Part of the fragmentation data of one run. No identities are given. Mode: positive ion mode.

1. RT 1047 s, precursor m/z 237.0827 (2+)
strong (>30%): 116.9678 195.0358
medium (5-30%): 134.9784

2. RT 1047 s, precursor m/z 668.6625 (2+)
strong (>30%): 100.1118 105.0697 384.3259 385.3288 386.3405 387.3450 650.6561
medium (5-30%): 106.0731 117.0695 131.0853 382.3863 383.3911 384.4006 385.4037

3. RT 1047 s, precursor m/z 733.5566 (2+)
strong (>30%): 184.0731
medium (5-30%): 86.0961 105.0697 106.0729 185.0768 384.3256 385.3282 386.3339 387.3430 388.3474 389.3508 402.3564 403.3594 404.3664

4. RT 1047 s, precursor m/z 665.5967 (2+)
strong (>30%): 100.1119 381.3833 383.3988 647.6437
medium (5-30%): 117.1384 364.3564 366.3724
weak (<5%): 83.0853

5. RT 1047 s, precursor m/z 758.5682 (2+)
strong (>30%): 74.0964 184.0733
medium (5-30%): 86.0964 105.0697 384.3259 386.3396 401.3531 414.3720

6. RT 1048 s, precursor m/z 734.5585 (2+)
strong (>30%): 184.0731
medium (5-30%): 86.0962 185.0772 186.0775 384.3263 385.3281 386.3311 387.3411 388.3504 389.3510 402.3529

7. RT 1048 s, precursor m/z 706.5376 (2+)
strong (>30%): 184.0732
medium (5-30%): 86.0964

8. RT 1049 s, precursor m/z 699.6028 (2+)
strong (>30%): 105.0700 131.0854 382.3091 384.3244 386.3401 400.3596 401.3532
medium (5-30%): 117.0699 143.8678 145.1009 355.3000 398.3420 399.3369 417.3447

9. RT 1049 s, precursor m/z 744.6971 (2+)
strong (>30%): 105.0697 384.3254 386.3407 401.3518
medium (5-30%): 59.0605 60.0556 60.0808 117.0699 122.0961 131.0853 355.2985 403.3674 667.6091
weak (<5%): 400.3603

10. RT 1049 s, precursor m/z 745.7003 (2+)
strong (>30%): 105.0697 384.3249 385.3278 386.3410 387.3442 401.3546
medium (5-30%): 60.0809 122.0961 131.0853 355.2989 402.3556 403.3679 404.3698 668.6139

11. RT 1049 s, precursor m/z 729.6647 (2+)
strong (>30%): 105.0697 384.3252 385.3291 386.3404 401.3522 412.3564
medium (5-30%): 117.0696 131.0854 145.1012 184.0726 201.1633 355.2981 402.3528 429.3817

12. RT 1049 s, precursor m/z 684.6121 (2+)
strong (>30%): 100.1117 105.0698 118.0498 382.3878 383.3890 384.3251 385.3287 402.3568 648.6389
medium (5-30%): 117.0697 131.0854 384.3931 386.3389 401.3511

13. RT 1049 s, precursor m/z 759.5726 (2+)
strong (>30%): 74.0963 184.0730
medium (5-30%): 59.0606 86.0963 105.0697 185.0772 384.3254 414.3711 415.3741

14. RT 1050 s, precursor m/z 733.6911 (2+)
strong (>30%): 184.0731
medium (5-30%): 86.0963 105.0697 106.0730 185.0767 384.3260 385.3282 386.3354 387.3425 388.3474 389.3510 401.3512 402.3559 404.3674

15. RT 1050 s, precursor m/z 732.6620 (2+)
strong (>30%): 105.0698 184.0732 386.3373 387.3445 388.3477
medium (5-30%): 106.0731 131.0854 384.3255 385.3291 401.3523 402.3547 403.3606 404.3707 405.3740

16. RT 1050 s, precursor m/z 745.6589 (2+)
strong (>30%): 105.0697 384.3251 385.3283 386.3414 387.3444 401.3531
medium (5-30%): 60.0809 106.0731 122.0963 131.0854 402.3544 403.3678 404.3705 668.6141

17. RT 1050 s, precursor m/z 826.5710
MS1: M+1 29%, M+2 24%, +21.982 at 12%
strong (>30%): 184.0731
medium (5-30%): 86.0962
weak (<5%): 697.2789

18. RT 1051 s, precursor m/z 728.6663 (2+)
strong (>30%): 105.0697 384.3251 401.3517
medium (5-30%): 117.0698 131.0853 145.1010 355.2989 367.2990 386.3406 665.5931
weak (<5%): 122.0964 187.1463 201.1639

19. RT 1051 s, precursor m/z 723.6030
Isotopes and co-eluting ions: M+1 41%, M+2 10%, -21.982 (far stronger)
strong (>30%): 723.5990
weak (<5%): 59.0492 59.0605 91.9908 135.9211 191.9057 214.7634 230.1471 310.8155 498.3993 507.1998 639.2917

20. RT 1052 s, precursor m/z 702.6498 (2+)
strong (>30%): 105.0696 358.3096 384.3253 385.3286 401.3520 402.3552
medium (5-30%): 117.0696 122.0963 131.0854 145.1009 355.2990 356.3020 375.3358 666.5996

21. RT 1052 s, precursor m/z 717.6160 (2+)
strong (>30%): 105.0698 384.3256 385.3289 386.3417 387.3445 401.3521
medium (5-30%): 117.0696 122.0965 131.0850 355.2993 372.3254 402.3530 403.3685 404.3713

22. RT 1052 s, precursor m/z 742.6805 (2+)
strong (>30%): 58.0653 105.0698 384.3264 386.3413
medium (5-30%): 84.5876 100.1118 123.8422 137.8250 273.7524 359.7528 401.3519 403.3674 483.8669 739.3568

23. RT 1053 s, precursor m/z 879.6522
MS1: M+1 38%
strong (>30%): 116.9678 195.0360
medium (5-30%): 184.0728

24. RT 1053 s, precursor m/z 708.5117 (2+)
strong (>30%): 439.2065 495.2652 551.3278
medium (5-30%): 105.4082 128.3679 130.3370 143.6473 184.0733 192.0330 282.8649 381.3836 495.1974 607.3896 663.4520

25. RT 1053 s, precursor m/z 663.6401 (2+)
strong (>30%): 100.1121 381.3828 439.2037 495.2657 645.6312
medium (5-30%): 57.0700 117.1386 215.7283 328.9125 364.3568 383.1381 383.3968 551.3242 607.3887

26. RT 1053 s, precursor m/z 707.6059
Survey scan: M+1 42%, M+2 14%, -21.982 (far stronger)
strong (>30%): 184.0731 707.6052
weak (<5%): 70.0672 110.0588 144.0608 196.8603 240.9849 376.8610 695.2947

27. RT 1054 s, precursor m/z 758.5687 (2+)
strong (>30%): 74.0964 184.0732
medium (5-30%): 86.0963 105.0698 384.3252 386.3418 401.3526 414.3726

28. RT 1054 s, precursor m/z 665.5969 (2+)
strong (>30%): 100.1119 381.3831 383.3986 647.6437
medium (5-30%): 117.1384 364.3566 366.3727

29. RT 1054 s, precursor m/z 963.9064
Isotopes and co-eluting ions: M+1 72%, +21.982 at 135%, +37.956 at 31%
strong (>30%): 100.1118 381.3830 645.6276
medium (5-30%): 364.3573 486.4561 632.3713 794.7831
weak (<5%): 124.9281 174.0115

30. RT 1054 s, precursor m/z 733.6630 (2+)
strong (>30%): 184.0732
medium (5-30%): 86.0963 105.0698 185.0768 384.3258 385.3285 386.3349 387.3437 388.3474 402.3555
weak (<5%): 124.9999 389.3500 401.3515 403.3604

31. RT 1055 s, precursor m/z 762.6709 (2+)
strong (>30%): 105.0698 384.3250 385.3273 401.3508
medium (5-30%): 117.0697 122.0963 131.0854 372.3265 382.3079 386.3292 400.3217 403.3582 417.3468 663.5804

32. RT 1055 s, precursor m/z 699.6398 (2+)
strong (>30%): 105.0697 131.0853 384.3253 400.3574 401.3517
medium (5-30%): 117.0700 122.0963 355.2997 382.3087 386.3401 398.3406 399.3346 400.3115 417.3876

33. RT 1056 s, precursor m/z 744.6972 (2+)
strong (>30%): 105.0697 384.3252 386.3409 401.3521
medium (5-30%): 60.0809 117.0696 122.0960 131.0854 145.1009 355.2988 400.3577 403.3678 417.3828 667.6096

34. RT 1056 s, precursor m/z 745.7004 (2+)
strong (>30%): 105.0698 384.3252 385.3284 386.3410 387.3446 401.3551 402.3559
medium (5-30%): 60.0809 106.0731 117.0699 122.0963 131.0850 403.3653 404.3723

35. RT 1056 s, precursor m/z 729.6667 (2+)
strong (>30%): 105.0699 384.3259 385.3292 386.3420 401.3526 412.3579
medium (5-30%): 117.0700 131.0857 145.1010 355.2968 402.3548 403.3680 429.3822 666.6025

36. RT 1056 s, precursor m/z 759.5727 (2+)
strong (>30%): 74.0964 184.0732
medium (5-30%): 59.0604 86.0964 105.0700 185.0768 414.3714 415.3738
weak (<5%): 75.0996 384.3253 385.3284

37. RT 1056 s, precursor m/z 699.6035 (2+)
strong (>30%): 105.0697 384.3257 386.3411 400.3574
medium (5-30%): 117.0696 122.0962 131.0855 145.1012 355.2998 382.3089 398.3410 399.3369 401.3524 663.5850

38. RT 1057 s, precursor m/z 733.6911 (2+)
strong (>30%): 184.0732
medium (5-30%): 86.0962 105.0696 185.0767 384.3250 385.3288 386.3355 387.3433 388.3475 389.3520 402.3555
weak (<5%): 106.0732 403.3588 404.3681

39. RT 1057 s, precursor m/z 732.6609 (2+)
strong (>30%): 184.0732 387.3441
medium (5-30%): 86.0963 105.0697 106.0732 131.0854 384.3256 385.3283 386.3369 388.3474 401.3517 402.3547 403.3620 404.3698

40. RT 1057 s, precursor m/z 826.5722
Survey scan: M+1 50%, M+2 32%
strong (>30%): 184.0731
medium (5-30%): 86.0963
weak (<5%): 91.9979

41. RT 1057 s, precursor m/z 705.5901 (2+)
strong (>30%): 184.0732
medium (5-30%): 86.0963

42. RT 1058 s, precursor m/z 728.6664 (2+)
strong (>30%): 384.3256 401.3518
medium (5-30%): 105.0698 117.0700 122.0960 131.0853 355.2990 367.2980 386.3405 665.5905
weak (<5%): 143.0859

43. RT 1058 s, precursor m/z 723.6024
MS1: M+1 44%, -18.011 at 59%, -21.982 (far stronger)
strong (>30%): 723.5992
weak (<5%): 51.9973 59.0604 74.0748 100.9103 164.8981 175.9574 215.9916 315.0594

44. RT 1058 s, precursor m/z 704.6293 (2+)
strong (>30%): 105.0697 358.3101 359.3126 360.3151 385.3280 386.3318 387.3351 402.3553 403.3574 704.6350
medium (5-30%): 106.0729 184.0729 384.3239 401.3500

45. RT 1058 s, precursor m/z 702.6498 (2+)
strong (>30%): 105.0697 358.3095 384.3253 385.3286 401.3518 402.3549
medium (5-30%): 117.0697 131.0854 132.0890 145.1009 355.2993 356.3023 375.3363 666.5999

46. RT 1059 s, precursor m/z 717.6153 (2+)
strong (>30%): 105.0698 384.3253 385.3288 386.3409 387.3443 401.3523
medium (5-30%): 117.0694 122.0964 131.0854 372.3272 402.3555 404.3712 417.3466 668.6170

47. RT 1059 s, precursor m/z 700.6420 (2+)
strong (>30%): 105.0698 384.3249 385.3290 400.3578 401.3594
medium (5-30%): 106.0732 117.0699 122.0963 131.0855 356.3010 383.3105 386.3406 402.3549 417.3847

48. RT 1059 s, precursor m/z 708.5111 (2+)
strong (>30%): 184.0733 439.2030 495.2659 551.3280 607.3893
medium (5-30%): 86.0961 185.0764 215.8156 272.4246 383.1412 495.1999 619.4285 663.4479
weak (<5%): 405.6986

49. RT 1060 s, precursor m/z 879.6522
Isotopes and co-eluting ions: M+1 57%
strong (>30%): 116.9678 195.0359
medium (5-30%): 91.9982 184.0729
weak (<5%): 526.6251 645.5488

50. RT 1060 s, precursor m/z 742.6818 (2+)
strong (>30%): 58.0653 105.0698 384.3242 386.3400 401.3517
medium (5-30%): 94.8258 131.0850 263.5218 308.4503 403.3656 455.2265 508.5299 521.7587 666.8291

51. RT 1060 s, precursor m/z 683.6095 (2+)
strong (>30%): 100.1120 105.0698 381.3833 382.3866 383.3895 384.3255 401.3517 647.6355
medium (5-30%): 101.1153 117.0699 117.1386 131.0854 365.3603 366.3626

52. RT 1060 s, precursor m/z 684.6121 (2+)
strong (>30%): 100.1120 105.0697 383.3904 384.3254 385.3279 401.3521 402.3531 648.6391
medium (5-30%): 117.0700 118.0500 131.0853 382.3857 384.3927 386.3407

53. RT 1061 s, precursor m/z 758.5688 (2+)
strong (>30%): 74.0963 184.0732
medium (5-30%): 86.0963 105.0699 384.3250 414.3720
weak (<5%): 386.3404

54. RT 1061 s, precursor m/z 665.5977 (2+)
strong (>30%): 100.1119 381.3832 383.3989 647.6437
medium (5-30%): 117.1385 364.3568 366.3723
weak (<5%): 83.0854

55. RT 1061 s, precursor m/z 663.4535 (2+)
strong (>30%): 100.1119 381.3835 439.2021 495.2654
medium (5-30%): 57.0700 117.1385 327.0748 364.3567 383.1395 551.3296 607.3860 645.6281
weak (<5%): 298.6049 485.0511

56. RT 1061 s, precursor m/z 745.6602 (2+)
strong (>30%): 105.0696 384.3249 385.3287 386.3405 387.3438 400.3571 401.3565
medium (5-30%): 106.0727 117.0697 122.0962 131.0852 402.3550 403.3654 404.3716

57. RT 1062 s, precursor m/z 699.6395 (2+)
strong (>30%): 105.0698 384.3255 400.3570
medium (5-30%): 117.0695 122.0964 131.0855 143.0854 145.1012 355.2961 367.2975 382.3091 386.3404 401.3519 417.3864

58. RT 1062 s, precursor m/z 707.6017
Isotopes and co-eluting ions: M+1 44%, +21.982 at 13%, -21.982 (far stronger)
strong (>30%): 184.0732 707.6064
medium (5-30%): 86.0962
weak (<5%): 185.0768

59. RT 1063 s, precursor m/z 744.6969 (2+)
strong (>30%): 105.0697 384.3251 386.3409 400.3569 401.3518
medium (5-30%): 60.0808 117.0697 122.0964 131.0853 355.2990 367.2985 403.3676 417.3847 667.6093

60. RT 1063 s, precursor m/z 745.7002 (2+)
strong (>30%): 105.0697 384.3254 385.3289 386.3411 387.3445 400.3578 401.3572 402.3555
medium (5-30%): 60.0809 106.0730 117.0696 122.0962 131.0854 404.3729

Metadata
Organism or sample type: Homo sapiens
MS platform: Thermo Q Exactive Orbitrap
Method: reversed phase C30, positive mode
Material: lung cancer cells
Genotype: wild type
Strain: A549
Treatment: 13C3 serine tracer
Time: 24 hours
Study: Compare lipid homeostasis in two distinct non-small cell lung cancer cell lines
